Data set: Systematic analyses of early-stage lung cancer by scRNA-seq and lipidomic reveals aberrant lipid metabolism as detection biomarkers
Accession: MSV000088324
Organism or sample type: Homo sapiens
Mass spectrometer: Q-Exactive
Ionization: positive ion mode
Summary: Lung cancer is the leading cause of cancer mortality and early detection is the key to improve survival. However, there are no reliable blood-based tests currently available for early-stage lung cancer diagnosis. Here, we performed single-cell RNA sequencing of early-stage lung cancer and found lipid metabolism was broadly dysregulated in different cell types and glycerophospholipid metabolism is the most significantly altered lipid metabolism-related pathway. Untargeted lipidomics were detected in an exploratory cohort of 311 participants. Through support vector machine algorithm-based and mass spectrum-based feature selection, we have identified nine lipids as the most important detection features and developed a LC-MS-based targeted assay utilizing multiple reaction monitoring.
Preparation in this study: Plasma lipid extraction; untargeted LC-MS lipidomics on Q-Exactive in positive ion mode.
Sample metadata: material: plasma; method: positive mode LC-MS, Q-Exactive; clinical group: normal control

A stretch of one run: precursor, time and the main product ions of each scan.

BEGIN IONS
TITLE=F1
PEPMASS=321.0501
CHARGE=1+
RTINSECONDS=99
71.050 5
83.050 42
113.000 18
127.016 21
165.031 19
195.042 100
196.046 4
321.050 42
END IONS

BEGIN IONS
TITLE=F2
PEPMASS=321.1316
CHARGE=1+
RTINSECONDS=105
59.061 1
71.050 1
83.050 5
97.005 1
101.060 1
113.001 2
127.016 7
128.071 2
147.081 1
159.081 1
165.031 2
183.042 1
195.042 10
201.052 1
215.069 1
279.039 1
321.132 100
END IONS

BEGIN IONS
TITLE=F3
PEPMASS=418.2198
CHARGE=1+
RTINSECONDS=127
119.086 100
120.089 70
121.093 19
END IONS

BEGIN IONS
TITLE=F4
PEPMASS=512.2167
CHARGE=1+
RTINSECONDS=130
55.022 4
83.050 41
113.000 11
127.016 6
165.031 15
181.026 15
189.031 14
195.042 100
196.046 4
245.094 5
313.120 9
369.183 7
439.129 30
440.132 4
495.191 93
496.195 16
END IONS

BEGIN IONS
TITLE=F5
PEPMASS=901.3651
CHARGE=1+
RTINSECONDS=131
437.194 12
487.163 100
488.167 12
END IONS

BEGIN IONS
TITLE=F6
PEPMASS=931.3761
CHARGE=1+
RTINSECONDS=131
437.194 15
517.174 100
518.177 15
END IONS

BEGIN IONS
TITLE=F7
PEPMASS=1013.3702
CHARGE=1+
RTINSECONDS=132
127.016 6
487.163 55
488.166 6
517.174 79
518.177 31
519.186 25
549.200 100
550.203 15
END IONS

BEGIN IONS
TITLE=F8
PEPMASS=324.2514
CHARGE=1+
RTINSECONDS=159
74.943 5
91.927 4
91.932 19
98.976 5
108.029 4
144.125 4
149.023 10
260.960 9
278.972 6
324.252 100
END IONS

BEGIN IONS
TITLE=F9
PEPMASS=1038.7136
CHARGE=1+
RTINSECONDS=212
87.045 5
89.060 22
133.086 11
255.232 100
256.235 12
1021.697 7
1038.714 29
END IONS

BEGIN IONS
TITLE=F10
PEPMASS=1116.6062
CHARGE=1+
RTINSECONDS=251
81.071 4
91.930 11
97.102 4
104.108 9
155.011 7
308.295 10
339.290 82
340.293 8
462.298 20
480.310 100
481.311 10
END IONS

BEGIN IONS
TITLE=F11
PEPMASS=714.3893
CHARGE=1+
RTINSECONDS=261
83.048 31
83.053 15
147.114 7
175.013 6
181.023 73
189.028 20
227.047 15
245.094 7
283.110 9
313.120 35
369.183 58
370.187 7
557.208 24
613.270 30
614.274 7
669.333 100
670.336 23
714.391 25
END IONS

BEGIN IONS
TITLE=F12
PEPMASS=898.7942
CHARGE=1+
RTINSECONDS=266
89.060 29
91.930 47
133.065 52
133.086 7
158.160 5
171.138 9
177.091 100
178.094 6
199.169 6
200.257 5
227.201 30
276.852 6
416.206 6
596.508 6
622.555 5
642.282 6
839.269 6
860.243 6
END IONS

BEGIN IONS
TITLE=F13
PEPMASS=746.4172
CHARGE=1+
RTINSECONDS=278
57.071 7
71.050 8
83.050 34
89.060 4
91.930 6
101.060 5
189.032 100
190.035 5
227.200 5
241.063 39
245.094 48
246.098 4
401.210 78
402.214 12
701.359 72
702.362 20
END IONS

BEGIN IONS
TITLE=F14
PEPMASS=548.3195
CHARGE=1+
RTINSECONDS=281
86.097 4
104.108 4
146.982 7
184.074 5
185.071 15
229.061 54
230.064 11
261.087 100
262.090 28
END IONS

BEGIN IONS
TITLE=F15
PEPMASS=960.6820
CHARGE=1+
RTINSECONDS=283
89.060 7
171.138 100
172.142 7
184.074 10
199.170 15
227.201 100
228.205 12
960.686 44
END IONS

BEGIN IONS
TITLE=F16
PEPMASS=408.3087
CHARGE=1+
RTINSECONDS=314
81.019 100
89.060 9
94.027 43
108.043 9
122.058 7
136.074 10
150.089 12
164.105 15
178.120 15
192.136 9
206.152 12
221.175 40
236.162 18
250.178 77
251.182 10
266.173 25
362.304 9
406.294 8
END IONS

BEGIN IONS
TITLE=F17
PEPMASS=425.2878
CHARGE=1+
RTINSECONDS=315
88.113 93
89.116 8
96.993 4
237.150 5
252.136 4
425.288 100
END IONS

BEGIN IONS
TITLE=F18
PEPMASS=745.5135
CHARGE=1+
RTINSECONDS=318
59.061 28
227.201 9
295.194 21
313.205 100
314.209 9
331.216 49
332.219 5
369.232 10
387.242 9
415.237 55
416.239 6
607.461 5
625.473 4
699.509 9
END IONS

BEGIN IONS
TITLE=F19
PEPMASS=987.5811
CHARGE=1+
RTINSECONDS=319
184.074 13
219.174 5
259.170 4
691.346 4
873.441 6
874.444 9
875.448 5
885.510 12
886.514 6
912.503 9
913.508 100
914.513 47
915.512 4
931.517 12
969.574 6
970.580 6
987.581 26
END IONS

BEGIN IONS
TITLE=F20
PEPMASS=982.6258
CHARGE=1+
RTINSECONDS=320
163.039 5
184.074 5
203.107 22
219.102 6
259.170 100
260.173 10
END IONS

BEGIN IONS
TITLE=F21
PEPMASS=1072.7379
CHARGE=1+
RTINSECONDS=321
95.087 5
184.073 9
199.170 100
200.174 6
227.201 98
228.204 10
1072.737 52
END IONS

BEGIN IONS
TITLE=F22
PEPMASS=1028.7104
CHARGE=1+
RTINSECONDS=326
91.931 5
184.074 13
199.170 100
200.173 6
227.201 95
228.204 8
1028.709 38
END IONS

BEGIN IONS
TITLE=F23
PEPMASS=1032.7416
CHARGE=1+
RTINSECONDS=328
86.097 7
91.931 6
184.073 23
199.170 100
200.173 7
227.201 99
228.204 12
1032.742 39
END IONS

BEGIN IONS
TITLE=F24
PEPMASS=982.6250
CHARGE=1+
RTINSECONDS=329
184.074 17
203.107 25
259.170 100
260.172 11
END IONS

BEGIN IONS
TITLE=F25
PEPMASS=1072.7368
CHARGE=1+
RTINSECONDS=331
89.060 6
91.931 12
171.138 81
184.074 15
227.202 6
255.232 100
256.236 4
1072.732 41
END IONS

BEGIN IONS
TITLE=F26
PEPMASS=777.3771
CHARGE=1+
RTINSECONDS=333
59.061 28
88.113 100
89.116 11
END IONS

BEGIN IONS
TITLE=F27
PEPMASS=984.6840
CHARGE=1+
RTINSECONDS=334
89.060 4
95.086 5
184.074 12
199.170 91
200.173 6
227.201 100
228.204 8
259.170 10
260.173 6
984.685 30
END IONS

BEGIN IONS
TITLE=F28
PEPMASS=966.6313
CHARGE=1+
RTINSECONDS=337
203.107 21
259.169 100
260.173 11
END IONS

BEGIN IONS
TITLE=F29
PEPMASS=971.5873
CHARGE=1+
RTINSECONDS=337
86.097 3
107.948 2
107.957 4
108.068 2
125.000 2
184.074 15
219.175 3
259.170 2
301.178 3
369.205 4
385.200 3
443.240 4
529.277 7
693.397 7
694.398 2
719.413 5
915.527 1
971.587 100
END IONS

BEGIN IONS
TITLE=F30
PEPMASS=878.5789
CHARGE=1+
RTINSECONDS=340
83.050 24
89.060 8
91.932 7
107.050 59
149.060 24
163.112 100
184.074 37
219.175 51
227.201 8
415.176 72
471.239 49
527.301 67
563.228 7
581.238 14
583.361 14
637.302 25
675.354 8
693.361 24
END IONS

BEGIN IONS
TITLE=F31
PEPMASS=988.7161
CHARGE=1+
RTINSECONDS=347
89.060 8
91.928 16
91.934 8
117.129 5
171.138 100
184.074 24
227.202 10
255.232 98
375.202 5
409.319 6
435.666 6
460.110 5
559.303 6
575.969 5
684.147 7
818.575 6
894.752 6
988.710 31
END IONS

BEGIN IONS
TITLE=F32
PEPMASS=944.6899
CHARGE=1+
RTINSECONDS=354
67.055 4
73.029 5
86.097 4
89.060 9
91.928 4
95.086 5
125.000 4
131.013 4
171.138 95
172.142 5
184.074 44
199.168 5
227.200 6
237.213 4
255.232 100
256.236 6
944.684 51
END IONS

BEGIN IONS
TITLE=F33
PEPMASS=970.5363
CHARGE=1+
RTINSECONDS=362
86.097 26
89.060 4
125.000 11
184.074 100
185.077 7
199.169 7
227.200 10
970.538 20
END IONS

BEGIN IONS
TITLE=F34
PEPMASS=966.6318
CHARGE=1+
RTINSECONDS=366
91.927 11
91.933 24
163.039 52
163.112 14
184.073 33
203.107 22
219.102 85
219.174 17
220.106 5
259.170 100
260.172 5
504.235 5
745.383 5
END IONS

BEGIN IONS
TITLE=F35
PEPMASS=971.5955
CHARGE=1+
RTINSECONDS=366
86.097 18
125.000 11
184.074 100
185.077 4
858.453 7
859.447 7
897.512 35
898.517 20
END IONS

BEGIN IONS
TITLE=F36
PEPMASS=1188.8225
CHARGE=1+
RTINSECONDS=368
227.201 100
228.205 8
1188.821 26
END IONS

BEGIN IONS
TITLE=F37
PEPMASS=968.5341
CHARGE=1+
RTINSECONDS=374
86.097 19
91.929 13
125.000 11
184.074 100
259.169 19
260.173 12
968.531 17
END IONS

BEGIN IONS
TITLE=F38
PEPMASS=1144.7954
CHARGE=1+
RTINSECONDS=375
184.074 5
227.201 100
228.204 7
1144.793 29
END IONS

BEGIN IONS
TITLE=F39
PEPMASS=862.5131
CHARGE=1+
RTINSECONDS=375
86.097 16
91.933 4
125.000 10
184.074 100
227.201 9
862.509 14
END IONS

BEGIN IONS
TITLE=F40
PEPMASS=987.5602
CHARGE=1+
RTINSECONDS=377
71.074 4
86.097 22
91.928 8
91.934 8
125.001 5
170.970 4
178.216 4
184.074 75
227.200 5
304.967 3
358.102 4
498.609 4
797.884 4
897.839 5
924.828 4
954.552 21
955.564 9
987.561 100
END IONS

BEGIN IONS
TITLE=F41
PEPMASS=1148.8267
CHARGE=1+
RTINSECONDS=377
227.201 100
228.204 12
1148.824 32
END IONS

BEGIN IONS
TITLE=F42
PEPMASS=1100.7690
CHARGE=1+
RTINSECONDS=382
184.074 6
227.201 100
228.204 7
1100.767 25
END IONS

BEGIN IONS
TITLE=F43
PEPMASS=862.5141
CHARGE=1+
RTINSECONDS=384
86.097 17
125.000 11
184.074 100
862.514 13
END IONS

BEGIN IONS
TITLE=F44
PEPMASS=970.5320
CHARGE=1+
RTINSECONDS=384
86.097 21
125.000 14
184.074 100
185.078 6
970.532 18
END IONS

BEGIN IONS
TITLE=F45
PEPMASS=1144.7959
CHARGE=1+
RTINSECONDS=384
86.097 7
91.930 30
184.074 33
199.170 50
227.201 100
228.204 7
255.232 46
746.174 5
1144.792 59
END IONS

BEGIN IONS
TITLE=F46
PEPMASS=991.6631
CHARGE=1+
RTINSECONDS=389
86.097 28
91.928 24
91.935 11
125.000 7
184.074 100
227.201 5
763.163 4
780.648 5
880.256 4
END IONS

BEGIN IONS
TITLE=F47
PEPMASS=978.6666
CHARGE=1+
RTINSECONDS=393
86.097 7
91.929 10
184.074 23
203.107 16
219.177 4
259.170 100
260.173 11
978.670 59
END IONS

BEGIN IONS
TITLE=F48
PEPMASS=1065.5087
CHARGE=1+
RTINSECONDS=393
86.097 9
125.000 6
132.905 100
184.074 35
1065.506 16
END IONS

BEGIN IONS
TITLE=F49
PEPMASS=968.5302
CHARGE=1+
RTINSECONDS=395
86.097 21
125.000 13
184.074 100
185.078 5
259.169 9
260.173 5
968.532 18
END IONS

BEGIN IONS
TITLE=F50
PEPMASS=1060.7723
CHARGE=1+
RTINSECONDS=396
86.097 10
125.000 5
184.074 39
227.201 100
228.204 10
1060.770 25
END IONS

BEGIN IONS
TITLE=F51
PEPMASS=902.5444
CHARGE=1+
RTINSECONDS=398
86.097 20
125.000 11
184.074 100
185.077 4
902.546 9
END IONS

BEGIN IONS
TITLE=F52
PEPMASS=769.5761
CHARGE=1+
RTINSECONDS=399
59.061 1
91.932 3
163.015 1
171.138 1
184.074 4
329.243 19
330.248 3
343.261 3
428.283 1
429.277 13
430.284 1
462.324 1
463.322 9
464.326 2
503.318 3
769.575 100
END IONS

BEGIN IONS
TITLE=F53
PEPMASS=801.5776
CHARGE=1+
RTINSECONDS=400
323.226 28
341.237 100
342.240 11
359.247 27
397.263 9
415.273 8
443.268 41
444.272 6
663.526 4
755.572 5
END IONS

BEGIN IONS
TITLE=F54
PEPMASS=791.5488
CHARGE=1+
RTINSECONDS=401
184.074 7
323.226 31
341.237 100
342.240 11
359.247 28
397.263 9
415.274 15
433.240 7
663.525 7
681.534 7
755.573 10
791.550 4
END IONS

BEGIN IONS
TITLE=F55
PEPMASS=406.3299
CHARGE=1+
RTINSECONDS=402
99.065 10
365.324 100
366.328 18
406.329 15
END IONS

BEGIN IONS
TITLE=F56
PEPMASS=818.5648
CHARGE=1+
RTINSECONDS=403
149.013 5
184.074 5
193.998 5
323.225 26
324.228 4
341.237 100
342.240 19
343.242 5
359.247 30
360.250 6
397.264 8
458.288 6
459.289 5
460.259 60
461.262 9
END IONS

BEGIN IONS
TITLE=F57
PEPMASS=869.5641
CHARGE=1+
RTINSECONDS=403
184.074 8
323.225 27
341.237 100
342.240 13
359.247 31
397.263 27
398.267 4
415.274 7
511.256 60
512.259 9
END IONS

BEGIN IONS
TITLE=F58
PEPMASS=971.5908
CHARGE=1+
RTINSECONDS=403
86.097 24
125.000 12
184.074 100
185.078 5
219.176 5
335.191 4
369.207 4
613.415 11
897.512 17
898.525 10
915.517 6
938.593 6
971.582 63
END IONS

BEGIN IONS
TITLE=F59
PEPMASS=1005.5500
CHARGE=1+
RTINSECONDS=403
86.097 6
184.074 23
227.201 5
969.571 100
970.574 40
END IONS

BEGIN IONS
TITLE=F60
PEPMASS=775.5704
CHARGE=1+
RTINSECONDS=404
133.035 13
151.001 32
169.012 19
184.074 10
237.136 7
341.235 9
343.270 15
361.281 57
362.282 9
389.273 12
389.775 8
399.296 100
400.300 18
568.430 27
568.933 15
665.557 22
739.592 19
740.592 7
END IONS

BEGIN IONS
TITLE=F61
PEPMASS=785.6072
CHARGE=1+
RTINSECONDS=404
86.097 9
91.930 9
133.035 13
161.030 100
162.031 8
184.074 33
228.944 9
341.237 6
343.272 10
361.280 30
399.296 49
400.299 10
421.168 6
427.289 38
427.764 8
428.297 7
665.560 12
739.597 10
END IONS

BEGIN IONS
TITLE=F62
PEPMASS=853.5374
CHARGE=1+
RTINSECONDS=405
86.097 5
131.002 9
149.012 13
151.076 6
184.074 16
228.969 29
246.980 24
323.224 8
341.237 41
342.241 5
359.247 16
378.290 12
477.222 5
495.232 100
495.334 8
495.838 9
496.236 13
853.541 5
END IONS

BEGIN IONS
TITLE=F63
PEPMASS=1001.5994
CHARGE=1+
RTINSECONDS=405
184.074 6
203.107 4
259.170 19
260.173 4
643.293 100
644.297 19
END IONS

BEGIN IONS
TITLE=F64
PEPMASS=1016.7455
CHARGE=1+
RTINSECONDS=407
184.074 8
227.201 100
228.204 10
1016.747 23
END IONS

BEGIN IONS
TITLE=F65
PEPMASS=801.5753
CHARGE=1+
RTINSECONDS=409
323.225 27
341.237 100
342.240 10
359.247 28
397.262 6
415.274 8
443.268 44
444.271 7
663.524 5
755.570 6
END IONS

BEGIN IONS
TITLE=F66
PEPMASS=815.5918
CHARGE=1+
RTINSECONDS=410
86.097 7
90.977 5
184.074 32
194.154 9
323.226 27
341.237 100
342.241 10
359.247 36
397.261 4
415.273 7
457.284 60
458.287 8
631.488 5
632.499 4
END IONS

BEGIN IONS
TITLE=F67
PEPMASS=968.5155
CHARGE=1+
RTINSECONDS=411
86.097 23
125.000 11
184.074 100
185.077 5
227.201 34
259.170 9
932.543 5
968.515 13
END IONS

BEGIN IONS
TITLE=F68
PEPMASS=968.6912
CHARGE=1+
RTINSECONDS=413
86.097 8
125.000 5
184.074 42
227.201 100
228.204 7
968.680 12
END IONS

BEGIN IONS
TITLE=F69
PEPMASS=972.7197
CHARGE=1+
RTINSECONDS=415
86.097 4
184.074 19
227.201 100
228.204 9
972.719 21
END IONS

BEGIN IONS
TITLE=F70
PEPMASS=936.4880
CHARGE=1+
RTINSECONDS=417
86.097 26
125.000 10
184.074 100
936.492 23
END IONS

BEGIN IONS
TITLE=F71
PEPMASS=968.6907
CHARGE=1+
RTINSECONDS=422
86.097 19
91.932 13
125.000 11
184.074 100
185.077 8
199.169 19
227.201 64
255.233 25
968.683 14
END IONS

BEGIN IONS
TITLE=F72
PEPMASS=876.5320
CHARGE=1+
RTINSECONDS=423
86.097 18
125.000 4
184.074 100
876.526 10
END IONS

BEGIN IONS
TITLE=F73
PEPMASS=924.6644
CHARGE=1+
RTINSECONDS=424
86.097 5
91.930 5
184.073 15
227.201 100
228.205 12
924.659 12
END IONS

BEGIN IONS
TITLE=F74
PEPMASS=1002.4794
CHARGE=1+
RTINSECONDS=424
86.097 28
125.000 16
184.074 100
185.077 5
198.088 5
1002.476 31
END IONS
